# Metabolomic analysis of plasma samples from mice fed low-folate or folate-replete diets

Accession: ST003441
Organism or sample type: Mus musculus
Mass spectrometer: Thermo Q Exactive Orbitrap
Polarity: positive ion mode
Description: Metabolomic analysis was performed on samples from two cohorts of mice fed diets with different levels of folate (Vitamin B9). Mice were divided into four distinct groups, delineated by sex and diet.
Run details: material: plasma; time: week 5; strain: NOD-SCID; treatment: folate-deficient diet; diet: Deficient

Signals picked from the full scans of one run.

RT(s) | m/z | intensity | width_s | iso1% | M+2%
504 | 706.225 | 3.0e5 | 9 | - | -
505 | 674.671 | 5.4e5 | 13 | - | -
505 | 247.058 | 5.4e5 | 9 | - | -
505 | 317.174 | 5.3e5 | 19 | - | -
505 | 781.354 | 4.3e5 | 11 | - | -
505 | 106.089 | 3.4e5 | 13 | - | -
505 | 826.490 | 3.2e5 | 15 | - | -
507 | 674.717 | 6.8e5 | 6 | - | -
507 | 874.753 | 6.5e5 | 16 | - | -
507 | 646.688 | 6.3e5 | 20 | - | -
507 | 646.645 | 5.2e5 | 21 | - | -
507 | 674.852 | 4.7e5 | 29 | - | -
507 | 271.092 | 4.6e5 | 9 | - | -
507 | 707.463 | 3.6e5 | 12 | - | -
507 | 988.923 | 3.1e5 | 23 | - | -
507 | 927.357 | 3.0e5 | 9 | - | -
507 | 988.699 | 2.9e5 | 8 | - | -
507 | 645.686 | 2.9e5 | 7 | - | -
507 | 106.115 | 2.6e5 | 8 | - | -
508 | 708.515 | 6.4e5 | 12 | - | -
508 | 874.458 | 4.8e5 | 11 | - | -
508 | 853.369 | 4.4e5 | 8 | - | -
508 | 707.514 | 3.8e5 | 8 | - | -
508 | 803.408 | 3.4e5 | 13 | - | -
508 | 824.544 | 3.4e5 | 12 | - | -
508 | 139.050 | 3.3e5 | 19 | - | -
508 | 741.441 | 2.9e5 | 15 | - | -
508 | 710.786 | 2.8e5 | 7 | - | -
509 | 646.776 | 6.5e5 | 8 | - | -
509 | 706.989 | 6.4e5 | 25 | - | -
509 | 203.015 | 6.0e5 | 12 | - | -
509 | 674.899 | 5.3e5 | 14 | - | -
509 | 707.084 | 4.9e5 | 16 | - | -
509 | 677.264 | 3.6e5 | 11 | - | -
509 | 90.055 | 3.6e5 | 8 | - | -
509 | 744.823 | 3.1e5 | 18 | - | -
509 | 735.395 | 2.7e5 | 6 | - | -
510 | 742.239 | 7.0e5 | 12 | - | -
510 | 782.620 | 6.7e5 | 19 | - | -
510 | 910.262 | 3.0e5 | 12 | - | -
510 | 181.033 | 2.3e5 | 11 | - | -
510 | 127.050 | 2.2e5 | 8 | - | -
511 | 781.038 | 7.3e5 | 11 | - | -
511 | 262.128 | 5.6e5 | 9 | - | -
511 | 742.038 | 4.4e5 | 18 | - | -
511 | 803.349 | 4.2e5 | 12 | - | -
511 | 134.081 | 3.3e5 | 11 | - | -
511 | 674.132 | 2.8e5 | 6 | - | -
511 | 781.410 | 2.4e5 | 11 | - | -
511 | 292.035 | 1.8e5 | 6 | - | -
512 | 826.156 | 7.7e5 | 32 | - | -
512 | 874.811 | 5.5e5 | 29 | - | -
512 | 676.400 | 3.5e5 | 8 | - | -
512 | 148.097 | 2.9e5 | 12 | - | -
512 | 707.276 | 2.2e5 | 15 | - | -
512 | 132.066 | 2.0e5 | 14 | - | -
512 | 257.149 | 1.8e5 | 9 | - | -
514 | 708.085 | 6.4e5 | 11 | - | -
514 | 874.515 | 5.4e5 | 5 | - | -
514 | 708.563 | 4.6e5 | 46 | - | -
514 | 824.376 | 3.5e5 | 12 | - | -
514 | 741.384 | 3.4e5 | 6 | - | -
514 | 651.145 | 2.7e5 | 7 | - | -
514 | 781.670 | 2.5e5 | 7 | - | -
514 | 991.186 | 2.2e5 | 11 | - | -
514 | 927.546 | 2.0e5 | 19 | - | -
514 | 675.900 | 1.7e5 | 11 | - | -
515 | 824.430 | 5.6e5 | 21 | - | -
515 | 874.868 | 4.8e5 | 18 | - | -
515 | 744.487 | 4.2e5 | 11 | - | -
515 | 671.177 | 3.5e5 | 15 | - | -
515 | 212.109 | 3.5e5 | 26 | - | -
515 | 247.140 | 3.4e5 | 11 | - | -
515 | 212.078 | 1.9e5 | 11 | - | -
515 | 400.244 | 1.6e5 | 13 | - | -
515 | 215.139 | 1.5e5 | 11 | - | -
516 | 212.176 | 3.4e5 | 21 | - | -
516 | 824.598 | 3.2e5 | 12 | - | -
516 | 825.990 | 3.1e5 | 16 | - | -
516 | 295.128 | 3.0e5 | 7 | - | -
516 | 825.934 | 3.0e5 | 9 | - | -
516 | 868.623 | 2.8e5 | 13 | - | -
516 | 318.938 | 2.2e5 | 5 | - | -
516 | 154.097 | 2.0e5 | 6 | - | -
517 | 163.060 | 3.6e5 | 12 | - | -
517 | 248.113 | 3.5e5 | 9 | - | -
517 | 927.612 | 3.1e5 | 6 | - | -
517 | 711.068 | 3.0e5 | 9 | - | -
517 | 186.124 | 1.7e5 | 40 | - | -
517 | 313.176 | 1.6e5 | 20 | - | -
518 | 313.983 | 5.5e5 | 8 | - | -
518 | 826.212 | 5.4e5 | 29 | - | -
518 | 824.652 | 4.6e5 | 28 | - | -
518 | 781.512 | 4.3e5 | 9 | - | -
518 | 781.088 | 3.6e5 | 11 | - | -
518 | 715.063 | 3.0e5 | 8 | - | -
518 | 212.081 | 2.9e5 | 78 | - | -
518 | 783.042 | 2.7e5 | 7 | - | -
518 | 80.948 | 2.4e5 | 10 | - | -
518 | 169.036 | 2.1e5 | 6 | - | -
518 | 322.107 | 1.6e5 | 6 | - | -
518 | 391.960 | 1.5e5 | 7 | - | -
519 | 929.363 | 5.6e5 | 9 | - | -
519 | 446.053 | 2.7e5 | 7 | - | -
519 | 340.047 | 2.7e5 | 8 | - | -
519 | 872.867 | 2.6e5 | 9 | - | -
519 | 152.128 | 2.3e5 | 15 | - | -
519 | 499.057 | 2.0e5 | 5 | - | -
521 | 929.238 | 4.8e5 | 20 | - | -
521 | 991.251 | 4.8e5 | 9 | - | -
521 | 713.065 | 3.6e5 | 8 | - | -
521 | 338.050 | 3.5e5 | 7 | - | -
521 | 743.941 | 3.4e5 | 10 | - | -
521 | 444.056 | 2.5e5 | 6 | - | -
521 | 212.112 | 1.6e5 | 10 | - | -
521 | 131.107 | 1.6e5 | 7 | - | -
521 | 501.054 | 1.4e5 | 5 | - | -
522 | 490.120 | 6.6e5 | 6 | - | -
522 | 826.267 | 6.1e5 | 21 | - | -
522 | 379.051 | 2.4e5 | 6 | - | -
522 | 717.061 | 1.9e5 | 7 | - | -
522 | 127.039 | 1.7e5 | 7 | - | -
523 | 385.149 | 6.9e5 | 9 | - | -
523 | 670.182 | 4.4e5 | 14 | - | -
523 | 162.076 | 3.2e5 | 16 | - | -
523 | 145.050 | 3.0e5 | 9 | - | -
523 | 85.028 | 2.5e5 | 8 | - | -
523 | 824.760 | 2.2e5 | 8 | - | -
524 | 144.066 | 2.4e5 | 8 | - | -
525 | 495.075 | 7.6e5 | 9 | - | -
525 | 323.000 | 6.7e5 | 9 | - | -
525 | 383.116 | 5.7e5 | 8 | - | -
525 | 494.079 | 3.9e5 | 8 | - | -
525 | 274.090 | 2.6e5 | 8 | - | -
525 | 929.111 | 2.5e5 | 18 | - | -
525 | 895.433 | 2.3e5 | 15 | - | -
526 | 742.188 | 6.4e5 | 10 | - | -
526 | 674.136 | 4.2e5 | 5 | - | -
526 | 744.441 | 4.0e5 | 5 | - | -
526 | 742.739 | 3.3e5 | 8 | - | -
526 | 853.368 | 2.9e5 | 10 | - | -
526 | 230.113 | 2.3e5 | 6 | - | -
526 | 87.399 | 1.8e5 | 14 | - | -
528 | 781.761 | 6.2e5 | 12 | - | -
528 | 219.134 | 5.2e5 | 8 | - | -
529 | 602.189 | 7.7e5 | 9 | - | -
529 | 929.550 | 3.3e5 | 7 | - | -
529 | 704.576 | 2.5e5 | 20 | - | -
530 | 782.675 | 7.3e5 | 10 | - | -
530 | 107.065 | 7.2e5 | 9 | - | -
530 | 653.562 | 5.9e5 | 7 | - | -
530 | 874.516 | 5.8e5 | 6 | - | -
530 | 683.222 | 5.5e5 | 6 | - | -
530 | 781.303 | 5.4e5 | 9 | - | -
530 | 646.906 | 5.3e5 | 10 | - | -
530 | 853.495 | 4.0e5 | 10 | - | -
531 | 488.178 | 7.4e5 | 10 | - | -
531 | 826.435 | 5.7e5 | 9 | - | -
531 | 824.705 | 5.6e5 | 8 | - | -
531 | 84.044 | 4.1e5 | 8 | - | -
532 | 874.750 | 7.7e5 | 15 | - | -
532 | 683.133 | 7.1e5 | 7 | - | -
532 | 873.426 | 6.5e5 | 10 | - | -
533 | 742.137 | 7.7e5 | 19 | - | -
533 | 874.634 | 6.5e5 | 13 | - | -
533 | 156.070 | 5.3e5 | 23 | - | -
535 | 826.375 | 7.5e5 | 8 | - | -
535 | 874.574 | 6.6e5 | 16 | - | -
535 | 362.083 | 4.7e5 | 8 | - | -
535 | 929.487 | 4.2e5 | 9 | - | -
536 | 708.133 | 7.4e5 | 16 | 116 | -
536 | 336.087 | 7.3e5 | 9 | - | -
536 | 853.557 | 6.6e5 | 12 | - | -
536 | 750.091 | 5.9e5 | 9 | - | -
536 | 87.079 | 5.5e5 | 10 | - | -
536 | 104.107 | 4.3e5 | 9 | - | -
536 | 187.070 | 4.3e5 | 8 | - | -
536 | 742.387 | 4.2e5 | 8 | - | -
537 | 822.698 | 6.6e5 | 15 | - | -
537 | 83.060 | 6.4e5 | 35 | - | -
537 | 318.129 | 6.2e5 | 19 | - | -
537 | 645.468 | 5.8e5 | 9 | - | -
537 | 135.096 | 5.0e5 | 8 | - | -
538 | 826.101 | 6.8e5 | 19 | - | -
538 | 742.287 | 5.5e5 | 28 | 114 | -
538 | 710.511 | 3.8e5 | 12 | - | -
539 | 260.114 | 7.7e5 | 13 | - | -
539 | 714.325 | 6.9e5 | 14 | - | -
539 | 868.679 | 6.1e5 | 24 | - | -
539 | 874.693 | 5.4e5 | 33 | - | -
539 | 875.126 | 5.4e5 | 10 | - | -
540 | 868.513 | 7.7e5 | 17 | - | -
541 | 748.246 | 7.5e5 | 10 | - | -
541 | 868.734 | 4.3e5 | 26 | - | -
543 | 875.234 | 5.2e5 | 17 | - | -
543 | 759.208 | 4.0e5 | 12 | - | -
544 | 86.060 | 7.1e5 | 13 | - | -
544 | 714.613 | 6.8e5 | 10 | - | -
544 | 715.805 | 5.9e5 | 7 | - | -
544 | 790.945 | 5.5e5 | 10 | - | -
